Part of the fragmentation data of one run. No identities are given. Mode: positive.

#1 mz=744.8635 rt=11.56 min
135.0016 | 166;
158.9686 | 242;
200.9521 | 999;
201.0417 | 135;
226.9502 | 299;
227.9544 | 198;
239.1028 | 135;
270.9785 | 304;
333.9445 | 130;
336.9237 | 986;
337.9250 | 130;
338.9637 | 172;
362.9325 | 174;
378.9053 | 148;
401.9449 | 154;
404.9159 | 424;
430.9155 | 260;
447.9008 | 159;
492.7845 | 133;
542.9175 | 161;
566.8954 | 143;
736.9717 | 135

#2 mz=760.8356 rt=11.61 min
135.0065 | 179;
158.9664 | 281;
200.9514 | 400;
216.9268 | 182;
218.9326 | 172;
226.9525 | 999;
258.0388 | 182;
270.9487 | 172;
270.9832 | 182;
307.1724 | 169;
336.9290 | 463;
339.9788 | 185;
353.9161 | 182;
362.9153 | 351;
367.9021 | 169;
369.1689 | 248;
420.8852 | 185;
421.9109 | 175;
489.9049 | 179;
494.5636 | 185;
555.3656 | 192;
573.8453 | 169

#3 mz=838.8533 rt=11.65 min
90.9804 | 88;
158.9650 | 203;
226.9520 | 956;
228.9599 | 117;
265.9894 | 86;
294.9342 | 198;
305.1671 | 86;
362.9258 | 943;
363.9275 | 112;
364.9943 | 94;
413.2827 | 86;
430.9131 | 999;
498.9035 | 436;
527.0802 | 94;
566.8726 | 178;
575.1055 | 104;
608.8910 | 108;
610.8766 | 103;
634.8733 | 130;
709.8213 | 90;
760.8389 | 92;
828.7627 | 90

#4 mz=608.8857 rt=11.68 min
129.9888 | 130;
132.9888 | 137;
135.0091 | 158;
158.9626 | 158;
159.9550 | 115;
195.1712 | 170;
200.9521 | 999;
201.9563 | 139;
226.9499 | 396;
250.1149 | 153;
265.9605 | 120;
268.9545 | 130;
270.9747 | 219;
273.1776 | 134;
283.0409 | 146;
310.9546 | 141;
336.9228 | 120;
355.0752 | 125;
356.0699 | 278;
378.9144 | 127;
577.3883 | 151;
605.4330 | 189

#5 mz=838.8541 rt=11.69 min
158.9625 | 218;
200.9511 | 100;
226.9532 | 856;
294.9418 | 277;
362.0621 | 99;
362.9283 | 923;
363.9314 | 132;
364.9306 | 206;
397.2271 | 108;
430.9149 | 999;
431.9218 | 134;
436.8664 | 145;
472.9345 | 104;
496.1819 | 115;
498.9051 | 508;
499.9305 | 113;
566.8884 | 400;
567.8992 | 128;
634.8950 | 158;
699.5898 | 102;
702.4194 | 97;
702.8098 | 97

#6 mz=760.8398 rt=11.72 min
134.9981 | 165;
158.9641 | 153;
216.9273 | 159;
226.9532 | 999;
236.1687 | 150;
241.1401 | 244;
265.9663 | 203;
270.9684 | 156;
282.9588 | 159;
294.9475 | 228;
327.2407 | 156;
336.9256 | 169;
352.8964 | 153;
353.9265 | 159;
354.9078 | 169;
362.9166 | 350;
404.9197 | 153;
420.8926 | 397;
421.9129 | 153;
422.8943 | 468;
430.9186 | 162;
744.8484 | 165

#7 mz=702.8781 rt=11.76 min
135.0043 | 34;
140.9605 | 33;
158.9645 | 206;
197.0693 | 33;
217.1226 | 38;
226.9519 | 999;
227.9614 | 73;
228.9567 | 66;
294.9401 | 139;
329.2382 | 30;
355.1454 | 33;
362.9273 | 320;
363.9415 | 57;
364.9272 | 50;
365.9908 | 41;
430.9146 | 82;
431.8999 | 31;
431.9281 | 39;
566.9017 | 31;
569.3778 | 42;
570.8271 | 36

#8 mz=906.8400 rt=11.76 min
158.9652 | 256;
200.9661 | 117;
226.9548 | 650;
310.9126 | 113;
333.2170 | 150;
362.9273 | 634;
363.9365 | 224;
383.0943 | 113;
425.0081 | 127;
430.9121 | 999;
431.0070 | 121;
431.9122 | 185;
431.9469 | 119;
498.9068 | 484;
499.8900 | 144;
500.9081 | 109;
566.8970 | 357;
567.8829 | 98;
613.8555 | 105;
634.8772 | 254;
693.2693 | 111;
702.8699 | 113

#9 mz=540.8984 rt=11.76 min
129.9897 | 120;
132.9863 | 91;
135.0037 | 306;
140.9770 | 99;
158.9630 | 275;
200.9539 | 999;
225.0109 | 79;
227.9580 | 103;
231.1027 | 81;
270.9715 | 103;
270.9927 | 81;
278.9344 | 95;
285.0938 | 108;
309.1220 | 122;
333.9585 | 85;
336.9303 | 135;
362.9399 | 118;
398.2338 | 91;
471.3545 | 93;
479.3294 | 87;
538.5891 | 93;
539.2617 | 97

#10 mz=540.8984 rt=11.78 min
132.9820 | 167;
135.0024 | 431;
200.9529 | 999;
202.9661 | 146;
208.9523 | 137;
226.9532 | 295;
243.9381 | 179;
251.1269 | 173;
263.1315 | 206;
265.9670 | 179;
268.9483 | 152;
270.9810 | 158;
271.0084 | 137;
287.1580 | 149;
333.2068 | 161;
336.9299 | 164;
351.1855 | 167;
366.8907 | 182;
379.9194 | 158;
416.9609 | 143;
483.1681 | 152;
538.5939 | 161

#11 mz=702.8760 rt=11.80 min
158.9651 | 113;
226.9538 | 999;
227.0065 | 40;
227.9570 | 31;
231.0641 | 35;
270.9738 | 40;
294.9395 | 105;
362.9288 | 233;
363.9306 | 38;
430.9171 | 55;
447.8997 | 40;
498.9295 | 31;
513.9099 | 32

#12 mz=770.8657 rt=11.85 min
158.9680 | 173;
159.9681 | 45;
184.0768 | 45;
216.9199 | 44;
226.9533 | 999;
228.9609 | 47;
242.9291 | 49;
292.9506 | 49;
294.9399 | 120;
347.0175 | 48;
362.9289 | 470;
363.9266 | 104;
430.9138 | 218;
432.9084 | 62;
434.8759 | 52;
438.9484 | 45;
498.8962 | 65;
500.8824 | 51;
566.8969 | 59;
594.5740 | 44;
598.8374 | 50;
702.8810 | 68

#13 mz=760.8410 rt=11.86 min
90.9788 | 129;
94.0683 | 180;
135.0001 | 149;
158.9637 | 298;
200.9582 | 203;
226.9519 | 999;
268.9714 | 121;
282.8878 | 144;
338.9789 | 127;
352.9045 | 383;
354.8953 | 152;
366.9062 | 141;
399.2166 | 208;
404.9259 | 194;
420.8946 | 338;
421.8971 | 129;
430.9174 | 335;
485.9327 | 158;
490.8498 | 169;
556.8177 | 129;
592.8767 | 163;
729.8400 | 127

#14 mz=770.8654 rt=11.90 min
108.0862 | 124;
158.9668 | 144;
195.1048 | 60;
200.9607 | 91;
226.9533 | 999;
227.9608 | 66;
228.9596 | 66;
265.9474 | 70;
294.9417 | 99;
352.9124 | 66;
362.9271 | 778;
362.9956 | 63;
363.9254 | 63;
364.9222 | 51;
383.2000 | 63;
397.2342 | 50;
413.2910 | 50;
430.9142 | 581;
512.1196 | 52;
561.8578 | 52;
650.8763 | 53;
767.6284 | 52

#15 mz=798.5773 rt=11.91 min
121.0916 | 151;
133.0760 | 89;
136.1140 | 999;
137.1181 | 175;
158.9618 | 129;
199.0385 | 91;
200.9453 | 81;
226.9554 | 207;
227.9493 | 84;
336.9346 | 80;
362.9198 | 68;
394.8935 | 75;
430.8913 | 73;
430.9163 | 138;
431.9294 | 80;
524.8381 | 68;
557.8693 | 73;
595.3788 | 75;
663.4673 | 66;
664.4622 | 77;
685.4222 | 131;
750.8595 | 71

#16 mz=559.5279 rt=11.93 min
123.0382 | 103;
135.0025 | 143;
158.9644 | 135;
216.9207 | 113;
218.9145 | 270;
226.9541 | 405;
237.1139 | 146;
243.9442 | 157;
288.1502 | 140;
298.9003 | 138;
312.1742 | 103;
358.1490 | 113;
362.9406 | 122;
366.8791 | 111;
366.9096 | 127;
375.1899 | 122;
434.8754 | 140;
447.2340 | 108;
536.1293 | 105;
557.3338 | 132;
557.4278 | 103;
559.5201 | 999

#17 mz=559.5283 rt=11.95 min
135.0131 | 427;
200.9484 | 409;
211.0940 | 454;
216.9221 | 717;
218.0171 | 581;
218.9168 | 881;
226.9504 | 999;
227.9514 | 509;
236.1147 | 527;
262.9040 | 390;
289.1393 | 490;
312.9149 | 418;
315.1543 | 400;
327.2162 | 409;
329.2352 | 781;
355.8683 | 372;
357.1346 | 754;
358.1470 | 563;
366.9046 | 481;
375.1493 | 463;
398.8760 | 400;
464.8768 | 390

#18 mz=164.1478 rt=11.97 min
119.0677 | 123;
120.0798 | 136;
121.0968 | 239;
124.0748 | 162;
134.0974 | 658;
135.1049 | 999;
136.1068 | 282;
137.0274 | 67;
142.0581 | 62;
145.0745 | 154;
146.0974 | 100;
147.1022 | 144;
148.1111 | 239;
149.1189 | 521;
149.1878 | 46;
162.1336 | 128;
162.1995 | 49

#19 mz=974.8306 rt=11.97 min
134.9986 | 157;
158.9677 | 332;
226.9523 | 999;
294.9385 | 317;
309.1341 | 210;
311.1599 | 154;
362.9230 | 477;
366.9029 | 151;
418.9471 | 196;
430.9140 | 975;
431.9133 | 216;
431.9481 | 166;
488.9029 | 139;
498.8962 | 646;
499.9035 | 213;
540.3959 | 148;
556.8447 | 154;
566.8815 | 436;
634.8746 | 394;
702.8469 | 199;
770.8439 | 178;
819.2510 | 148

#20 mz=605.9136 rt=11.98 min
129.9892 | 257;
135.0029 | 118;
158.9657 | 159;
200.9514 | 999;
226.9498 | 201;
245.9450 | 116;
265.9645 | 194;
266.9583 | 141;
268.2579 | 131;
317.9473 | 146;
336.9204 | 126;
346.9328 | 161;
360.9500 | 133;
366.8915 | 118;
373.2697 | 186;
404.9355 | 111;
521.2899 | 118;
533.7592 | 128;
579.3426 | 133;
602.4951 | 136;
602.5488 | 186;
603.3698 | 204

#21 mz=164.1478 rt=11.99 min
91.0546 | 97;
94.0663 | 112;
103.0293 | 90;
105.0613 | 86;
106.0673 | 90;
107.0731 | 109;
117.0555 | 88;
117.0749 | 122;
118.0645 | 99;
120.0792 | 116;
121.0892 | 93;
132.0790 | 116;
133.0784 | 93;
134.0981 | 816;
135.1061 | 999;
136.1064 | 92;
146.0938 | 103;
147.0842 | 95;
148.1142 | 181;
149.0845 | 141;
149.1207 | 324;
164.1441 | 402

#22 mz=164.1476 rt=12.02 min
92.0681 | 105;
115.0535 | 134;
120.0838 | 500;
121.0907 | 304;
122.0979 | 156;
124.0807 | 141;
133.0788 | 132;
134.0974 | 592;
135.1060 | 999;
136.1089 | 199;
138.1028 | 144;
145.0762 | 117;
148.1134 | 350;
149.1211 | 465;
164.1452 | 367

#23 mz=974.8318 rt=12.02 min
226.9502 | 375;
227.9503 | 129;
242.9298 | 140;
294.9517 | 156;
333.9459 | 172;
347.1594 | 150;
362.9294 | 608;
420.8769 | 134;
430.9171 | 999;
434.9021 | 150;
480.8628 | 148;
484.1502 | 134;
493.1202 | 170;
498.9062 | 668;
499.8936 | 216;
499.9334 | 170;
564.8126 | 142;
566.8914 | 994;
634.8710 | 482;
635.9106 | 208;
688.8213 | 167;
702.8651 | 224

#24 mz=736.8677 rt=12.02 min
158.9671 | 687;
226.7860 | 177;
226.9519 | 999;
272.9853 | 166;
299.0117 | 166;
310.9109 | 201;
327.9001 | 166;
353.2560 | 184;
354.9113 | 160;
362.9315 | 173;
363.9285 | 160;
389.0207 | 163;
430.9196 | 871;
464.9188 | 205;
498.9069 | 187;
542.9268 | 160;
566.8867 | 173;
583.8658 | 177;
599.0779 | 160;
634.8574 | 166;
634.9238 | 215;
703.9199 | 170

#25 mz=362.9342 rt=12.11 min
90.9782 | 280;
107.0776 | 122;
120.0887 | 134;
123.0421 | 93;
123.0907 | 125;
150.1281 | 91;
158.9656 | 999;
160.9706 | 55;
178.0639 | 117;
214.0451 | 67;
219.0293 | 122;
226.9499 | 268;
230.0657 | 103;
240.0546 | 91;
282.1804 | 96;
307.2206 | 77;
361.1478 | 89

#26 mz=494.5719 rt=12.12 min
134.9993 | 342;
156.1368 | 390;
158.9624 | 999;
194.1295 | 363;
204.8549 | 308;
226.9471 | 671;
229.0765 | 308;
253.1355 | 342;
270.3097 | 342;
283.8813 | 287;
286.9745 | 404;
288.1320 | 383;
314.9003 | 349;
352.8155 | 383;
357.1380 | 301;
360.0179 | 322;
371.9955 | 370;
381.2919 | 390;
478.8228 | 411;
481.8062 | 370;
492.2766 | 342;
492.5327 | 349

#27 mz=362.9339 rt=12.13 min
90.9817 | 162;
91.9833 | 237;
158.9635 | 999;
179.1412 | 162;
226.9580 | 363;
227.9605 | 151;
230.0613 | 244;
232.0562 | 176;
268.3143 | 115;
294.0674 | 212;
346.1487 | 61

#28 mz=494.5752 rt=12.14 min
158.9634 | 799;
200.9544 | 799;
216.9161 | 754;
226.9500 | 999;
242.2862 | 523;
258.2814 | 799;
279.1299 | 707;
289.1375 | 815;
300.3425 | 492;
310.9329 | 799;
316.1943 | 754;
357.1543 | 722;
381.2921 | 553;
385.1764 | 461;
427.2133 | 354

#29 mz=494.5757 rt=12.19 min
135.0020 | 527;
150.1333 | 604;
158.9638 | 999;
162.9414 | 681;
216.9288 | 472;
223.0955 | 395;
226.9580 | 736;
235.1288 | 373;
270.3104 | 395;
273.9018 | 736;
279.1605 | 340;
309.1604 | 297;
357.1509 | 516;
358.1559 | 329;
364.0175 | 593;
381.3020 | 417;
435.2274 | 472;
491.2893 | 527;
492.9449 | 329;
492.9935 | 362

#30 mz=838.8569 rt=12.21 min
135.0027 | 82;
158.9633 | 162;
226.9526 | 741;
270.9813 | 88;
294.9376 | 194;
362.9252 | 999;
363.9410 | 97;
364.9330 | 87;
413.2373 | 82;
430.9142 | 789;
431.9238 | 118;
437.1805 | 79;
498.9031 | 490;
499.9070 | 141;
566.8911 | 162;
634.8907 | 96;
666.6631 | 82;
702.8633 | 96;
718.8195 | 75;
736.8809 | 77;
787.8784 | 97;
834.6611 | 84

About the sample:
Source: Porites compressa
MS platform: maXis
Sample: method: maXis; material: coral; health: bleached
Dataset: Coral Workshop Data Hawaii Institute of Marine Biology
Keywords: coral
